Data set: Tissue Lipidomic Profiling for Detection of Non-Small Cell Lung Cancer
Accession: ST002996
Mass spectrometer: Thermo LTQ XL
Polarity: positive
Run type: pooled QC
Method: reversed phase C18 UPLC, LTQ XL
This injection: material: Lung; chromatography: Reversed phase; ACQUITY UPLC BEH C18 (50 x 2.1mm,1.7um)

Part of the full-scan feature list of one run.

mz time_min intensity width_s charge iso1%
774.6236 11.35 4.1e4 18 - -
524.5377 11.35 1.8e4 16 - -
54.0118 11.35 6.6e3 6 - -
88.6260 11.36 1.5e4 12 - -
781.5927 11.36 1.2e4 3 - -
150.1118 11.36 1.1e4 19 - -
522.5943 11.36 8.7e3 5 - -
54.0178 11.36 7.8e3 10 - -
88.5147 11.38 7.4e4 14 - -
328.2831 11.38 1.1e4 22 - -
79.9889 11.38 9.8e3 11 - -
209.1528 11.38 9.7e3 21 - -
174.1611 11.38 6.6e3 5 - -
62.0593 11.41 1.7e4 13 - -
780.5884 11.41 1.5e4 13 - -
238.0937 11.41 1.2e4 11 - -
146.0804 11.41 1.0e4 12 - -
158.1168 11.41 8.8e3 23 - -
104.0697 11.41 5.7e3 10 - -
214.0887 11.41 5.3e3 6 - -
103.1109 11.42 1.1e5 100 - -
186.1481 11.42 5.3e3 9 - -
199.0058 11.42 4.8e3 11 - -
228.1950 11.44 1.0e4 24 - -
141.1128 11.44 9.7e3 30 - -
796.5847 11.44 8.8e3 7 - -
343.3303 11.44 5.6e3 11 - -
812.6655 11.44 4.8e3 8 - -
88.0748 11.45 4.7e4 15 - -
804.5696 11.45 1.4e4 15 - -
85.8478 11.45 1.4e4 12 - -
310.2366 11.45 1.1e4 7 - -
312.2521 11.45 7.5e3 22 - -
53.5212 11.45 5.7e3 10 - -
116.0698 11.45 5.4e3 6 - -
60.0563 11.45 4.5e3 9 - -
842.5874 11.47 1.3e4 13 - -
130.0851 11.47 6.3e3 9 - -
429.4026 11.48 2.1e4 20 - -
237.0938 11.48 1.1e4 4 - -
436.3401 11.48 6.5e3 9 - -
758.5730 11.50 6.8e3 5 - -
359.3254 11.50 6.7e3 14 - -
794.5660 11.51 6.2e4 14 1 51
596.5948 11.51 1.7e4 13 1 40
105.0414 11.51 1.5e4 27 - -
808.6231 11.51 4.8e3 5 - -
78.9171 11.51 3.5e3 6 - -
550.5526 11.53 2.2e4 14 1 51
132.1011 11.53 1.9e4 21 - -
775.6271 11.53 1.4e4 30 - -
256.1747 11.53 8.5e3 23 - -
686.5687 11.55 1.9e4 29 1 47
502.3126 11.55 8.8e3 13 - -
749.5841 11.55 8.1e3 6 - -
197.1226 11.56 3.7e4 5 - -
96.0435 11.56 8.3e3 5 - -
121.1196 11.56 7.9e3 15 - -
826.6285 11.56 7.0e3 6 - -
273.5077 11.58 1.9e4 16 - -
297.2605 11.58 1.3e4 12 - -
753.5402 11.58 1.2e4 7 - -
966.7217 11.58 9.7e3 7 - -
110.0592 11.58 7.8e3 24 - -
299.2763 11.58 6.3e3 14 - -
848.6490 11.59 5.6e4 13 1 52
54.0239 11.59 6.4e3 13 - -
795.9557 11.59 5.6e3 5 - -
801.6157 11.61 3.2e4 15 1 26
241.6834 11.61 7.1e3 10 - -
74.0593 11.61 4.6e3 7 - -
676.5242 11.62 6.9e4 16 1 37
732.5867 11.62 3.4e4 16 - -
828.6656 11.62 7.9e3 12 - -
279.1623 11.62 7.0e3 16 - -
794.6021 11.62 5.8e3 12 - -
198.9908 11.64 2.3e4 13 - -
199.0006 11.64 7.1e3 18 - -
356.3151 11.64 5.9e3 16 - -
502.3159 11.64 5.0e3 5 - -
54.0192 11.64 4.7e3 12 - -
151.0960 11.65 8.9e3 11 - -
745.5898 11.65 8.6e3 4 - -
776.6321 11.65 7.9e3 7 - -
225.1488 11.65 7.0e3 6 - -
752.5089 11.66 1.5e4 16 - -
734.5453 11.66 1.5e4 6 - -
638.5678 11.66 9.6e3 14 - -
800.6128 11.68 7.1e4 17 - -
198.9909 11.68 2.6e4 12 - -
93.1825 11.68 2.0e4 11 - -
733.5911 11.68 1.5e4 23 - -
702.5195 11.68 1.4e4 7 - -
795.9524 11.68 7.9e3 9 - -
296.2614 11.68 7.4e3 11 - -
1142.3685 11.68 5.8e3 15 - -
703.5652 11.69 1.5e4 18 - -
966.7388 11.69 1.4e4 16 - -
774.5367 11.69 1.0e4 18 - -
283.6589 11.69 7.0e3 22 - -
429.6629 11.71 1.9e4 17 - -
70.9395 11.71 1.6e4 21 - -
827.6585 11.71 1.3e4 19 - -
864.6429 11.71 1.2e4 22 1 68
197.2077 11.71 1.0e4 12 - -
241.6875 11.71 1.0e4 15 - -
315.6724 11.71 9.4e3 16 - -
54.0215 11.71 7.7e3 8 - -
575.4956 11.71 7.6e3 10 - -
283.4646 11.71 7.4e3 7 - -
705.5487 11.72 2.7e4 15 - -
702.5656 11.72 1.7e4 6 - -
618.7139 11.72 1.1e4 16 - -
53.5224 11.72 7.2e3 21 - -
1111.7281 11.72 7.2e3 14 - -
190.9629 11.72 7.2e3 11 - -
744.5520 11.72 6.7e3 24 - -
752.6211 11.74 1.1e4 11 - -
752.6300 11.74 9.3e3 8 - -
1229.8249 11.74 8.6e3 8 - -
74.0593 11.74 7.4e3 28 - -
282.1421 11.74 6.9e3 10 - -
198.9876 11.75 2.5e4 9 - -
758.6017 11.75 1.4e4 18 - -
1454.0927 11.75 1.2e4 12 - -
218.1379 11.75 1.1e4 37 - -
752.4972 11.75 7.9e3 6 - -
146.0803 11.75 7.7e3 15 - -
60.4217 11.75 6.2e3 29 - -
763.5996 11.77 1.9e4 19 - -
61.0387 11.77 1.3e4 8 - -
54.0297 11.77 8.4e3 17 - -
703.5243 11.77 7.8e3 12 - -
54.0346 11.77 7.4e3 7 - -
130.0855 11.77 5.6e3 8 - -
175.6377 11.77 4.9e3 6 - -
798.6337 11.78 5.7e4 17 1 44
753.5965 11.78 1.1e4 12 - -
188.1417 11.78 9.3e3 16 - -
601.5116 11.78 8.0e3 20 - -
703.5766 11.78 5.8e3 6 - -
67.8386 11.80 5.4e4 15 - -
69.0440 11.80 3.7e4 18 - -
780.5777 11.80 1.9e4 21 1 44
766.5699 11.80 1.1e4 19 - -
1142.3516 11.80 7.1e3 11 - -
54.0275 11.80 4.7e3 13 - -
78.1729 11.81 6.5e4 13 - -
702.5203 11.81 1.9e4 10 - -
124.0385 11.81 1.3e4 36 - -
702.5000 11.81 7.8e3 5 - -
186.1480 11.81 7.4e3 35 - -
54.0236 11.81 6.9e3 11 - -
841.6465 11.81 6.3e3 11 - -
702.5117 11.83 1.5e4 20 - -
297.2606 11.83 1.5e4 19 - -
195.1218 11.83 1.1e4 17 - -
184.0725 11.83 9.4e3 34 - -
283.3675 11.83 6.0e3 5 - -
197.1317 11.84 3.8e4 7 - -
198.9952 11.84 1.5e4 5 - -
1229.7860 11.84 1.1e4 6 - -
753.5302 11.84 9.5e3 6 - -
685.5333 11.84 7.0e3 10 - -
198.9830 11.84 6.4e3 9 - -
198.9924 11.86 2.2e4 9 - -
733.5546 11.86 1.7e4 13 - -
631.4657 11.86 1.7e4 14 1 42
314.2680 11.86 1.1e4 21 - -
188.1273 11.86 1.0e4 46 - -
795.9562 11.86 5.2e3 7 - -
774.6238 11.87 2.8e4 22 1 27
702.5697 11.87 1.9e4 16 - -
758.5655 11.87 1.2e4 17 - -
228.1950 11.87 8.6e3 19 - -
724.5229 11.87 8.4e3 22 - -
197.2126 11.87 7.5e3 13 - -
236.1129 11.87 6.3e3 5 - -
622.6097 11.87 5.6e3 7 - -
812.6123 11.89 6.7e4 15 1 51
280.2624 11.89 2.2e4 60 - -
1072.3038 11.89 1.9e4 14 1 96
657.4816 11.89 1.6e4 13 - -
847.6857 11.89 1.3e4 13 1 54
118.1218 11.89 1.1e4 8 - -
820.6179 11.89 8.7e3 15 1 72
310.2363 11.89 8.5e3 18 - -
184.1689 11.89 8.2e3 6 - -
680.4788 11.89 6.4e3 13 - -
238.0937 11.89 6.4e3 33 - -
296.2616 11.89 5.6e3 15 - -
103.1110 11.90 1.1e5 20 1 3
70.7293 11.90 6.2e4 13 - -
732.5507 11.90 4.2e4 14 - -
385.3486 11.90 4.0e4 89 - -
638.5700 11.90 2.1e4 12 1 37
764.6026 11.90 8.5e3 7 - -
344.2265 11.90 5.2e3 14 - -
641.5074 11.92 2.5e4 11 1 47
615.4923 11.92 2.3e4 17 1 43
167.0119 11.92 1.4e4 11 - -
343.2942 11.92 1.2e4 18 - -
782.5650 11.92 1.1e4 13 - -
804.5864 11.92 1.1e4 12 1 64
70.8405 11.92 1.1e4 6 - -
328.2831 11.92 1.0e4 27 - -
721.5979 11.92 8.9e3 15 - -
660.5720 11.92 6.2e3 16 - -
522.5943 11.92 5.6e3 22 - -
730.5621 11.93 3.2e4 16 - -
197.1336 11.93 2.8e4 8 - -
80.9520 11.93 2.1e4 8 - -
105.0415 11.93 2.0e4 27 - -
62.0593 11.93 1.9e4 17 - -
1075.3029 11.93 1.4e4 14 1 34
429.6498 11.93 1.1e4 16 - -
660.5620 11.93 1.0e4 6 - -
639.5615 11.93 8.2e3 9 - -
116.1062 11.93 8.1e3 10 - -
60.0551 11.93 6.2e3 19 - -
294.2420 11.93 5.0e3 8 - -
800.6354 11.93 4.2e3 5 - -
442.7089 11.93 4.1e3 13 - -
150.1117 11.95 1.2e4 5 - -
636.5385 11.95 1.1e4 9 - -
85.8478 11.95 8.0e3 9 - -
792.5622 11.95 6.1e3 13 - -
190.9569 11.95 4.5e3 5 - -
298.2729 11.96 3.1e4 32 1 20
642.5427 11.96 7.4e3 20 - -
618.6940 11.96 6.5e3 13 - -
241.6793 11.96 5.9e3 8 - -
524.7432 11.96 5.5e3 6 - -
338.3402 11.98 1.4e4 16 1 32
356.3138 11.98 6.6e3 22 - -
678.5405 11.98 6.4e3 11 - -
60.0436 11.98 4.4e3 12 - -
250.9550 11.99 1.6e4 42 - -
141.1129 11.99 1.1e4 11 - -
300.2005 11.99 5.8e3 21 - -
735.5797 11.99 5.4e3 5 - -
338.3446 11.99 5.4e3 8 - -
330.3351 11.99 4.3e3 6 - -
242.1768 11.99 4.1e3 7 - -
296.2576 12.01 8.3e4 29 - -
664.5843 12.01 4.8e4 13 1 41
197.1314 12.01 2.1e4 5 - -
256.1746 12.01 9.6e3 36 - -
797.6298 12.01 9.0e3 7 - -
250.9575 12.01 6.3e3 13 - -
636.5842 12.01 5.3e3 12 - -
360.3282 12.01 4.4e3 7 - -
283.0180 12.01 4.3e3 16 - -
218.0602 12.01 2.9e3 10 - -
60.0800 12.02 3.8e4 19 - -
130.1583 12.02 2.5e4 19 - -
88.1113 12.02 1.9e4 21 - -
104.1062 12.02 1.3e4 13 - -
167.0122 12.02 1.3e4 21 - -
1229.7459 12.02 5.8e3 8 - -
166.1063 12.02 4.2e3 6 - -
116.1426 12.04 2.8e4 25 - -
430.4059 12.04 1.1e4 22 - -
96.0436 12.04 9.6e3 17 - -
171.1503 12.04 8.7e3 18 - -
172.1324 12.05 2.1e4 56 - -
85.0579 12.05 4.5e3 14 - -
1142.3747 12.05 4.0e3 11 - -
72.0803 12.05 3.5e3 7 - -
60.0566 12.05 3.4e3 10 - -
180.0802 12.05 2.6e3 7 - -
341.3146 12.07 1.1e4 13 - -
150.1121 12.07 8.7e3 8 - -
177.0351 12.07 7.7e3 9 - -
274.2730 12.07 7.6e3 27 - -
436.3397 12.07 7.5e3 26 - -
139.0496 12.07 4.5e3 8 - -
236.1122 12.07 4.4e3 11 - -
530.3455 12.07 4.3e3 9 - -
155.1284 12.07 3.4e3 11 - -
280.2660 12.09 5.5e3 11 - -
100.0749 12.09 4.9e3 18 - -
118.0855 12.10 4.9e4 23 - -
429.4029 12.10 4.5e4 18 - -
174.1595 12.10 4.5e4 24 - -
90.0905 12.10 2.6e4 19 - -
79.9889 12.10 1.4e4 31 - -
100.1113 12.10 8.7e3 21 - -
104.0699 12.10 5.8e3 18 - -
811.6751 12.10 4.0e3 7 - -
734.6026 12.12 1.6e4 25 - -
158.1168 12.12 9.5e3 15 - -
279.1623 12.12 8.5e3 17 - -
502.3132 12.12 7.3e3 32 - -
272.2213 12.12 5.5e3 7 - -
688.5842 12.12 4.4e3 11 - -
260.1847 12.12 3.9e3 8 - -
144.1012 12.13 6.7e3 27 - -
134.9865 12.13 4.8e3 13 - -
292.2260 12.13 4.4e3 15 - -
178.0362 12.13 3.7e3 8 - -
88.0749 12.15 5.2e4 26 - -
97.0752 12.15 9.6e3 26 - -
130.0855 12.15 4.9e3 13 - -
328.2473 12.15 3.9e3 7 - -
61.0641 12.16 9.3e4 4 - -
110.0592 12.16 1.3e4 11 - -
359.3249 12.16 1.1e4 16 - -
343.3303 12.16 1.1e4 24 - -
187.1256 12.16 4.6e3 17 - -
679.5430 12.16 4.5e3 8 - -
589.5341 12.16 3.6e3 5 - -
385.3541 12.18 1.3e4 12 - -
652.5488 12.18 8.1e3 12 - -
791.5705 12.18 7.3e3 7 - -
186.2209 12.18 5.2e3 19 - -
284.2939 12.18 4.4e3 11 - -
800.6148 12.18 4.1e3 8 - -
822.6434 12.18 3.5e3 6 - -
704.5558 12.20 3.9e4 21 1 40
548.5373 12.20 2.8e4 10 - -
611.6050 12.20 2.7e4 9 - -
197.1276 12.20 2.2e4 8 - -
662.5681 12.20 1.7e4 10 - -
735.6060 12.20 9.9e3 21 1 46
296.2615 12.20 9.1e3 8 - -
430.4113 12.20 4.9e3 18 - -
189.0864 12.20 2.5e3 8 - -
170.0655 12.21 8.7e3 16 - -
810.6336 12.21 5.5e3 19 - -
747.6329 12.21 5.2e3 4 - -
761.6237 12.21 3.4e3 8 - -
62.9508 12.23 3.8e4 10 - -
132.1012 12.23 1.7e4 17 - -
79.0205 12.23 4.6e3 19 - -
549.5396 12.24 1.4e4 7 - -
223.1477 12.24 8.9e3 13 - -
338.3317 12.24 4.2e3 10 - -
78.9157 12.24 3.3e3 8 - -
87.6253 12.26 8.5e4 5 - -
612.6081 12.26 9.8e3 12 - -
686.5678 12.26 8.5e3 21 - -
824.6488 12.27 1.9e4 17 1 64
732.5868 12.27 1.9e4 18 1 48
102.1289 12.27 1.1e4 7 - -
87.2959 12.27 1.0e4 7 - -
121.1238 12.27 9.6e3 10 - -
588.5291 12.27 9.6e3 14 - -
775.5636 12.27 6.0e3 8 - -
799.6369 12.27 5.8e3 10 - -
755.5754 12.29 5.2e4 16 1 28
780.5868 12.29 2.0e4 11 1 56
730.5742 12.29 1.7e4 12 - -
212.1484 12.29 1.2e4 14 - -
756.5885 12.29 9.7e3 5 - -
1229.7874 12.29 9.6e3 7 - -
663.5731 12.29 6.4e3 13 - -
53.5208 12.29 4.2e3 5 - -
429.6451 12.30 1.3e4 8 - -
121.1196 12.30 7.7e3 11 - -
241.6769 12.30 7.3e3 8 - -
315.6594 12.30 7.3e3 7 - -
197.1306 12.32 4.4e4 13 - -
767.5733 12.32 1.2e4 11 - -
524.5139 12.32 5.4e3 9 - -
54.0078 12.32 4.2e3 14 - -
80.9520 12.33 1.0e4 11 - -
151.0957 12.33 8.1e3 23 - -
706.5630 12.33 4.5e3 18 - -
763.6379 12.35 2.5e4 13 - -
762.5346 12.35 2.0e4 12 - -
125.1065 12.35 6.7e3 29 - -
762.5549 12.36 2.7e4 8 1 52
758.6032 12.36 2.1e4 13 - -
103.0938 12.36 1.4e4 19 - -
789.5939 12.36 8.3e3 6 - -
88.4393 12.36 6.1e3 7 - -
762.6710 12.38 2.3e4 10 - -
84.9574 12.38 2.1e4 11 - -
762.5238 12.38 1.7e4 8 - -
762.6872 12.38 1.5e4 9 - -
1229.7546 12.38 1.0e4 5 - -
146.0804 12.38 7.4e3 13 - -
788.6508 12.39 2.4e4 10 - -
864.6444 12.39 1.8e4 17 1 78
774.5610 12.39 1.5e4 21 - -
190.9029 12.39 6.9e3 10 - -
197.1280 12.41 5.2e4 4 - -
730.5611 12.41 3.1e4 14 - -
766.5710 12.41 2.3e4 14 - -
784.5798 12.41 2.3e4 15 - -
343.2940 12.41 1.1e4 5 - -
241.6697 12.41 1.1e4 7 - -
53.5191 12.41 1.1e4 7 - -
282.9473 12.41 8.9e3 5 - -
78.9134 12.41 6.9e3 8 - -
198.9896 12.42 2.0e4 13 - -
195.1219 12.42 1.5e4 13 - -
198.9824 12.42 1.4e4 16 - -
197.0489 12.42 1.0e4 13 - -
